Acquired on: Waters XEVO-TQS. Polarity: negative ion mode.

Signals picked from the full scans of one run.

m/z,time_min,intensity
521.958,0.24,1.4e7
293.000,4.69,1.1e7
293.192,4.69,1.1e7
292.872,4.69,1.0e7
293.064,4.69,1.0e7
62.019,5.47,1.0e7
295.241,5.71,1.5e7
294.921,5.71,1.3e7
294.857,5.71,1.2e7
295.305,5.71,1.2e7
295.049,5.71,1.2e7
294.792,5.71,1.1e7
295.177,5.71,1.1e7
295.369,5.71,1.1e7
295.113,5.71,1.1e7
61.699,5.81,1.1e7
309.135,6.02,1.1e7
62.147,6.02,1.0e7
299.211,6.05,3.2e7
299.467,6.05,2.2e7
297.482,6.08,1.3e8
297.418,6.08,1.3e8
297.354,6.08,1.3e8
297.290,6.08,1.3e8
297.226,6.08,1.3e8
297.162,6.08,1.3e8
297.098,6.08,1.3e8
297.034,6.08,1.3e8
296.970,6.08,1.3e8
296.649,6.08,1.3e8
296.906,6.08,1.3e8
296.841,6.08,1.3e8
296.777,6.08,1.3e8
296.713,6.08,1.3e8
297.546,6.08,1.3e8
296.585,6.08,9.3e7
297.610,6.08,9.2e7
298.186,6.08,8.3e7
298.122,6.08,8.1e7
298.058,6.08,8.0e7
